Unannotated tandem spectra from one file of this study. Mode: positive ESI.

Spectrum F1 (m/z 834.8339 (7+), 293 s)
1286.6174; 586
1221.5674; 612
1064.5125; 464
924.4269; 574
859.4533; 455
858.4534; 669
813.4070; 497
797.3854; 465
756.3851; 678
745.3796; 759
731.3766; 601
700.3586; 565
694.3293; 460
608.8204; 699
608.3073; 743
556.2721; 459
543.2936; 715
520.2458; 692
501.2933; 563
471.2552; 543
444.2262; 999
426.2118; 844

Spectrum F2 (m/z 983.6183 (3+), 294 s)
953.4871; 510
728.8988; 347
301.0498; 999
240.1351; 464
235.1178; 417
231.1213; 322
226.1193; 439
213.0853; 400

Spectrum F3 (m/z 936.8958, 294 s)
866.4199; 692
840.4357; 804
756.1300; 999
755.8845; 748
742.3706; 672
608.3068; 748
583.2729; 855
571.3022; 614
564.9786; 605
528.2642; 974
433.6093; 553
426.2126; 649
418.5713; 535

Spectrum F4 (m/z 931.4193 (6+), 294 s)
1322.6306; 465
1220.5598; 409
1211.5917; 474
1145.8093; 450
1066.5662; 465
858.4536; 524
823.3848; 408
813.4320; 410
773.8912; 429
756.3755; 933
756.1299; 639
755.8845; 599
745.3980; 807
731.6104; 457
731.1220; 404
706.8702; 401
632.3334; 428
608.3067; 657
543.2928; 453
501.2814; 496
444.2299; 999
426.2125; 791

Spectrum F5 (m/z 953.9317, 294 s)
939.3600; 966
887.1821; 979
755.8846; 965
744.3287; 999
520.2366; 926
469.6014; 886
439.9789; 831

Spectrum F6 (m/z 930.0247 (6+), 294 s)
1493.6576; 999
1055.9519; 888
986.4955; 828
861.2686; 844
645.1215; 654
586.1567; 710
439.9195; 683

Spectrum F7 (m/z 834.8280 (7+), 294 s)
1220.5597; 496
942.4581; 496
924.4269; 493
858.4607; 753
813.4070; 494
797.4096; 473
796.3953; 481
756.3796; 902
756.1359; 688
755.8844; 519
747.3680; 457
745.3733; 883
707.3546; 463
646.3015; 564
608.3083; 880
601.2972; 547
543.2991; 707
520.2466; 667
471.2552; 625
455.2247; 465
444.2279; 999
426.2125; 686

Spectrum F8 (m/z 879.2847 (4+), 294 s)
3464.7998; 432
1567.3567; 442
753.1036; 419
369.8994; 354
301.0218; 999

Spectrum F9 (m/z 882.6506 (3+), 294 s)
373.1891; 409
358.1715; 312
342.1519; 418
324.1470; 389
285.1307; 458
274.1261; 385
260.1434; 363
254.1504; 470
249.0982; 440
240.1350; 557
237.1374; 466
235.1179; 920
231.1250; 626
226.1211; 386
225.0983; 428
209.1432; 375
207.1239; 333
201.1217; 521
197.1279; 999
195.0884; 487
186.1223; 898
186.0872; 820

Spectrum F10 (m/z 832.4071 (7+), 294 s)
3645.6396; 930
1752.8821; 999
1650.5284; 842
1180.8602; 780
1112.5751; 788
855.4912; 810
427.7090; 768

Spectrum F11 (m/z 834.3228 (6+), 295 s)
1107.5326; 489
924.4269; 396
858.4594; 553
823.3846; 500
813.4070; 373
797.3854; 421
796.3953; 469
756.3754; 390
745.3754; 629
707.3546; 359
646.3015; 391
608.3074; 598
543.2927; 530
520.2492; 394
501.2813; 398
471.2552; 527
444.2273; 999
426.2126; 705
396.1628; 366
373.1874; 581
372.1857; 451
358.1715; 653

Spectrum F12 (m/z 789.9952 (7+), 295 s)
4101.7148; 874
4035.6885; 862
3974.2007; 978
3706.4089; 999
3322.8467; 942
3017.4758; 876
2716.2759; 862
2680.0178; 811
2101.2690; 845
1962.8173; 885
1928.2731; 836
1460.8079; 870
1195.3234; 905
857.8060; 997
830.9954; 829
799.9054; 852
789.9926; 873
720.6462; 890
591.3710; 842
481.7506; 860
412.8842; 836
378.7697; 838

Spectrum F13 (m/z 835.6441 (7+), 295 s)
1220.5140; 498
993.4504; 551
924.4270; 520
864.4247; 490
858.4535; 507
813.4070; 690
785.4121; 473
756.3755; 564
755.8845; 492
745.3761; 850
731.8654; 518
731.3767; 607
712.3491; 477
698.3336; 628
694.3293; 485
608.3067; 659
601.2973; 789
578.2845; 470
520.2620; 590
471.2552; 815
444.2293; 999
426.2125; 856

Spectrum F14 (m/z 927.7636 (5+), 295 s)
3833.3611; 999
3581.7456; 776
2080.1292; 878
1780.2203; 773
993.9213; 821
959.5209; 882

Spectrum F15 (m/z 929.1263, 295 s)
1989.3145; 718
1596.4659; 756
1161.4141; 734
1000.1398; 661
929.5171; 999

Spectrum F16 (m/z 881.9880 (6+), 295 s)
993.4636; 490
942.4580; 501
924.4268; 425
858.4656; 608
781.1525; 481
756.3785; 645
756.1336; 689
755.8843; 498
747.3679; 494
745.3819; 810
707.3545; 482
646.3014; 438
608.8093; 579
608.3130; 598
543.2927; 442
520.2491; 446
501.2853; 542
471.2552; 445
444.2301; 999
426.2152; 756
373.1884; 756
372.1856; 431

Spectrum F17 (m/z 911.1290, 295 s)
869.3292; 999
816.0534; 842
811.4185; 809
748.8618; 787
745.4636; 760
617.5262; 816
574.3044; 938

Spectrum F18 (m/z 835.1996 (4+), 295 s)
745.4010; 361
543.2927; 332
444.2278; 595
426.2152; 460
373.1897; 341
358.1725; 492
342.1508; 401
324.1459; 449
285.1305; 424
283.1395; 357
274.1261; 481
273.1164; 391
272.1274; 351
267.1090; 354
260.1434; 446
257.1358; 354
254.1505; 586
249.0986; 406
240.1348; 685
237.1364; 565
235.1177; 999
231.1250; 784

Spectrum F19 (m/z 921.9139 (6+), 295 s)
1904.8550; 873
1420.7157; 917
1284.6383; 999
1112.1769; 756
1071.7075; 707
686.6167; 743

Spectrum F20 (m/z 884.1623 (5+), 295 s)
1167.5568; 527
1026.9475; 482
1026.5237; 470
1026.0295; 443
993.5178; 450
867.0773; 464
839.5994; 464
834.4004; 423
823.4102; 466
780.3798; 409
756.3756; 999
746.3821; 422
646.3016; 548
608.8224; 432
608.3068; 597
501.2935; 542
471.2663; 433
444.2199; 411
426.2220; 752
373.1898; 476
358.1725; 411
354.1749; 458

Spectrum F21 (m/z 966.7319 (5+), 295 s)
1496.5123; 743
1330.9315; 919
1246.0375; 874
1192.6660; 999
1095.5238; 756
1062.2048; 707
968.4852; 865
906.5275; 635
700.3787; 690

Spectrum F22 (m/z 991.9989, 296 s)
942.4581; 288
858.4534; 324
805.3978; 307
781.4168; 543
781.1525; 389
780.8998; 561
756.6435; 473
756.3958; 943
756.1318; 973
755.8898; 523
749.3899; 359
745.3774; 737
731.6315; 472
731.3799; 617
707.3546; 287
694.3293; 287
593.2743; 289
543.2927; 474
501.2933; 327
445.2266; 297
444.2284; 999
426.2119; 777

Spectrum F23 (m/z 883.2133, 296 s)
875.4700; 524
859.4805; 438
823.3848; 613
805.9135; 471
796.3955; 427
765.3423; 414
759.8938; 474
756.6436; 471
755.8845; 708
726.3704; 381
707.3547; 662
614.3590; 389
608.3067; 440
583.2880; 465
554.2916; 410
543.2928; 416
535.2272; 394
520.2493; 455
486.2888; 450
472.2563; 410
444.2299; 999
426.2126; 538

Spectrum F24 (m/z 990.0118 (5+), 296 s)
1940.9703; 807
1450.8496; 823
1389.0627; 884
1342.8430; 758
1256.1082; 785
1208.0682; 814
756.1523; 999
742.3706; 663
509.2303; 659
444.2199; 982
372.5020; 627
349.1838; 568

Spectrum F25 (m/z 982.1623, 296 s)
916.7809; 999
691.8614; 923
486.8765; 726

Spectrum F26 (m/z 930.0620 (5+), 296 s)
1232.6423; 999
1159.0807; 787
1066.5288; 810
575.7106; 705
551.4031; 668
539.9910; 682
539.7486; 699
528.5901; 710
500.2349; 809

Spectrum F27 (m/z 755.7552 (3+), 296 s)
1796.4568; 348
444.2299; 524
342.1540; 390
301.0386; 999
288.0196; 340
274.1238; 397
269.1261; 458
240.1350; 423
235.1178; 437
231.1250; 706
228.9824; 354
227.1044; 474
197.1285; 742
186.1223; 690
186.0869; 375
184.0732; 855
183.1491; 399
173.1283; 939
171.1114; 449
169.1344; 691
169.0990; 315
166.1014; 346

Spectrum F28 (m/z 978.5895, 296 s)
559.7959; 908
547.5317; 999

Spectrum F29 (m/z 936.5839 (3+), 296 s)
849.4260; 337
444.2299; 366
342.1540; 436
324.1456; 414
301.0386; 780
285.1345; 307
267.1090; 400
260.1438; 390
249.0990; 319
241.0806; 384
240.1351; 654
237.1355; 527
235.1217; 633
231.1250; 470
231.0986; 312
226.1193; 365
225.0971; 532
209.1406; 531
201.1251; 671
197.1285; 999
195.0884; 380
194.0919; 305

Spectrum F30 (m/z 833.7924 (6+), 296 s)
1298.5908; 999
1156.6276; 783
1156.1210; 776
1155.6147; 967
1141.6156; 354
1113.5717; 497
1112.5751; 533
1041.5146; 532
970.4943; 567
915.4414; 353
853.4266; 360
804.0991; 331
782.3729; 520
771.4243; 423
771.0794; 645
770.7577; 627
755.8622; 353
747.3901; 337
745.3980; 375
694.3491; 372
467.3265; 527
399.1679; 380

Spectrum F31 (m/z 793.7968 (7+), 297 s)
1286.6672; 552
1102.0927; 433
1061.5361; 514
926.1796; 468
925.4236; 425
858.4536; 473
841.4305; 429
825.3922; 434
813.4072; 460
812.3870; 509
745.3762; 594
707.3547; 445
702.3527; 558
700.3588; 625
608.3228; 671
601.2974; 518
520.2493; 558
501.2814; 537
471.2553; 495
444.2299; 999
426.2220; 447
386.1971; 523

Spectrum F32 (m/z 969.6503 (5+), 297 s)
1454.5944; 890
1313.8448; 999
1194.9686; 819
720.0858; 886
562.2924; 795
426.2126; 676

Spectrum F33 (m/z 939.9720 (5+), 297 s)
1305.6018; 812
1286.6177; 867
1261.6222; 841
911.7656; 999
795.0702; 909
756.3979; 872
656.3476; 665
632.3163; 646
529.5438; 532
444.2299; 639
426.2126; 782
373.1898; 636

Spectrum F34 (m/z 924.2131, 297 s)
603.7106; 933
487.0957; 959
473.2383; 999
444.2299; 824

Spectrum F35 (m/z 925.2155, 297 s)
715.5850; 717
499.3592; 999

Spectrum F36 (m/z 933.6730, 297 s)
858.4609; 529
812.3868; 378
781.3869; 357
756.3969; 711
756.1332; 999
755.8843; 410
749.3898; 341
746.3819; 336
745.3994; 710
735.3634; 342
731.8652; 342
731.6315; 356
731.3799; 478
707.3546; 411
700.3586; 342
646.3015; 395
608.8223; 392
608.3227; 429
556.2862; 338
543.2927; 463
444.2277; 983
426.2125; 694

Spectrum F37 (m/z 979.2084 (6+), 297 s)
1402.5541; 999
1372.5935; 959
1337.6285; 996
1283.2061; 996
756.3979; 855
735.5992; 885

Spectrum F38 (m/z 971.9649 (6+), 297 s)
1582.3851; 977
1205.2334; 949
1085.5112; 893
1041.9479; 999
913.4822; 808
865.4898; 863
860.7533; 879
823.3848; 839

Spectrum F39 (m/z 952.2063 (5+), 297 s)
1626.4641; 330
1272.5647; 307
1094.7845; 363
525.3695; 999
348.0727; 387

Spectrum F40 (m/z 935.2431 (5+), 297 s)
1163.4562; 727
1126.5693; 846
1051.5088; 653
1048.5138; 795
897.4544; 910
858.4536; 770
797.3856; 605
747.3681; 752
745.3980; 942
727.3591; 722
674.3078; 575
608.3068; 831
502.2466; 548
444.2199; 962
441.2199; 579
373.1898; 999
324.1456; 942

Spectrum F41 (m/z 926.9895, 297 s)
712.3288; 635
499.3592; 999
458.8646; 663

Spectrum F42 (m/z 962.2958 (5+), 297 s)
3561.1248; 820
1464.7115; 999
1416.2996; 742
1346.6545; 869
1274.2721; 928
1179.5110; 792
1093.5801; 776
851.1029; 763

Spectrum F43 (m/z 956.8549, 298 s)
540.2740; 999

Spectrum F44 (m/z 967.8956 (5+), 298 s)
2619.6926; 960
1481.4015; 979
969.5214; 999
923.5829; 820
543.3065; 801
357.4894; 829
342.5008; 879

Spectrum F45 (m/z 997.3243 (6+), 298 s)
2822.3203; 922
1504.6869; 840
1427.9867; 835
1424.7483; 999
1414.4132; 823
1341.6816; 884
1317.6875; 834
1148.3953; 749
1095.5238; 863
1061.3135; 864
823.3594; 833
757.4039; 800
631.3105; 636
511.9178; 637
444.2299; 991

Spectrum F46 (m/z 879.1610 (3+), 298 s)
1176.1262; 400
756.3755; 424
409.7589; 335
311.1669; 435
301.0218; 999
240.1351; 514
235.1139; 359
213.0853; 375
201.1251; 362
183.1491; 365
181.0963; 464

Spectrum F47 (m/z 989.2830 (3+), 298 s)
1160.2251; 212
845.4009; 219
319.0321; 204
301.0218; 433
261.0877; 211
258.1108; 245
249.1243; 239
244.1311; 230
244.0935; 999
243.3427; 200
241.0806; 328
240.1351; 501
240.0991; 247
231.0986; 264
229.0829; 242
227.1044; 507
226.1193; 326
226.0828; 302
217.0808; 243
213.0853; 352
209.1406; 235
209.0919; 219

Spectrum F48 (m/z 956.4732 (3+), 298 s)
1310.8336; 812
869.8522; 730
392.8736; 652
301.0498; 999
274.1239; 788
251.1116; 657
235.1217; 771
226.1193; 887
213.0886; 851
197.1285; 703

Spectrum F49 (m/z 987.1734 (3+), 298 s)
1636.7936; 380
1314.9701; 437
1282.6140; 369
1269.0631; 405
508.4786; 312
342.1540; 391
301.0330; 999
269.1262; 342
244.0943; 452
240.1351; 430
231.0986; 358
227.1044; 540
226.1193; 430
216.0988; 400
215.1369; 428
213.0853; 682

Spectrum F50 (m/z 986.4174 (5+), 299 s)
3452.5718; 882
2115.0891; 971
2034.6512; 838
1458.7123; 999
1456.5020; 885
1218.5940; 941
1166.1021; 891
438.4375; 709
397.5207; 699

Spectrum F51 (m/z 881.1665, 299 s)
858.4633; 653
813.4069; 424
797.3854; 386
796.3993; 527
756.3792; 719
756.1381; 508
755.8843; 378
747.3460; 396
746.3819; 372
745.3812; 730
731.3766; 416
707.3546; 434
706.3458; 403
646.3015; 440
608.8062; 373
608.3121; 766
543.3022; 522
520.2481; 551
501.2950; 500
471.2552; 393
444.2286; 999
426.2129; 748

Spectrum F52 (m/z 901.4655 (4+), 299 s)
1114.5297; 340
1034.5854; 590
1033.9784; 355
1033.4789; 517
1032.9797; 658
963.5538; 500
948.4189; 797
947.9173; 333
867.4063; 435
866.9129; 341
866.3925; 749
857.4285; 373
850.4636; 724
737.3771; 999
574.3192; 365
478.1949; 369
407.1535; 449
315.1287; 745
301.0162; 371
278.1134; 676
276.1375; 337
260.1978; 365

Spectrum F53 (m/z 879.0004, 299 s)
828.4299; 999

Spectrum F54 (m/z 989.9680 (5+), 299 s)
1482.7489; 384
1008.1669; 365
993.4841; 382
858.4536; 471
846.4309; 394
781.3870; 492
781.1526; 424
780.9183; 580
780.6607; 370
756.6436; 696
756.3777; 986
756.1299; 602
755.8875; 768
745.3761; 668
731.8654; 367
731.3767; 626
731.1220; 409
444.2272; 999
426.2150; 798
373.1898; 751
358.1725; 396
342.1501; 835

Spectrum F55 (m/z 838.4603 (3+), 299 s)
1312.6696; 417
1156.5851; 332
1155.6146; 391
1055.5466; 356
968.4203; 363
924.4572; 392
509.2919; 359
356.2879; 514
355.1572; 355
339.2645; 734
301.0274; 999
284.1241; 566
268.2279; 640
258.1064; 383
237.1315; 339
226.1157; 305
201.1220; 348
200.1032; 894
199.1072; 360
187.0718; 544
186.1223; 429
186.0869; 382

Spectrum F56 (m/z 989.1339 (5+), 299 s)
4839.1250; 698
1372.2114; 999
1204.6049; 664
1190.5906; 881
1089.9014; 639
979.0869; 716
751.8848; 617
731.8867; 638
712.3288; 603
655.3019; 562
543.2928; 588

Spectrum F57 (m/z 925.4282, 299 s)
893.4847; 935
732.9080; 924
405.2903; 999

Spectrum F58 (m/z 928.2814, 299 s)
5261.3071; 997
4145.7773; 898
1495.7668; 961
1160.1829; 999
1141.5742; 789
1125.5958; 948
927.4518; 950

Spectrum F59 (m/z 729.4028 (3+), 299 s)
1707.7626; 308
1028.0787; 317
987.4606; 570
986.4288; 999
801.3888; 450
800.3912; 458
734.4225; 305
658.3013; 465
378.8962; 298
333.4503; 292
326.8119; 283
301.0386; 954
268.2279; 434
213.1186; 255
200.1032; 737
184.0732; 684
173.0916; 330

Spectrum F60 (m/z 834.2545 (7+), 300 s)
1287.6090; 521
1240.6251; 560
1156.6274; 511
1156.1208; 505
1139.5480; 482
1041.5146; 559
924.4271; 508
858.4536; 525
830.4556; 466
813.4071; 466
783.4075; 479
756.3979; 589
755.8845; 512
745.3762; 754
731.8654; 487
707.3547; 609
646.3016; 469
608.3067; 596
543.2928; 657
471.2553; 487
444.2299; 999
426.2125; 560

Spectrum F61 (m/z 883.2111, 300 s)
858.4536; 712
813.4072; 720
796.3955; 768
793.3882; 562
785.3885; 657
756.3755; 677
746.3821; 671
745.3980; 739
682.3489; 691
673.3314; 639
646.3016; 848
608.3068; 856
559.2844; 556
556.2863; 706
543.3065; 714
496.2473; 505
467.2831; 669
444.2299; 999
426.2126; 829

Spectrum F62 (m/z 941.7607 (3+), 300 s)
2067.5574; 350
1498.6897; 360
890.9669; 305
342.1540; 395
324.1456; 295
301.0218; 999
285.1345; 355
254.1505; 383
249.0990; 345
240.1311; 414
237.1355; 415
235.1178; 846
231.1250; 503
231.0949; 398
221.1015; 382
218.1145; 313
213.0853; 304
212.1401; 375
209.0887; 367
201.1220; 490
197.1285; 342
195.0884; 513

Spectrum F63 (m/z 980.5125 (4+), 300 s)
1559.2615; 706
1473.3550; 616
1246.7461; 493
572.3004; 464
376.1952; 511
301.0555; 999
301.0162; 902

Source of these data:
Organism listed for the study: Rattus norvegicus
Mass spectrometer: Thermo Q Exactive HF-X Orbitrap
Preparation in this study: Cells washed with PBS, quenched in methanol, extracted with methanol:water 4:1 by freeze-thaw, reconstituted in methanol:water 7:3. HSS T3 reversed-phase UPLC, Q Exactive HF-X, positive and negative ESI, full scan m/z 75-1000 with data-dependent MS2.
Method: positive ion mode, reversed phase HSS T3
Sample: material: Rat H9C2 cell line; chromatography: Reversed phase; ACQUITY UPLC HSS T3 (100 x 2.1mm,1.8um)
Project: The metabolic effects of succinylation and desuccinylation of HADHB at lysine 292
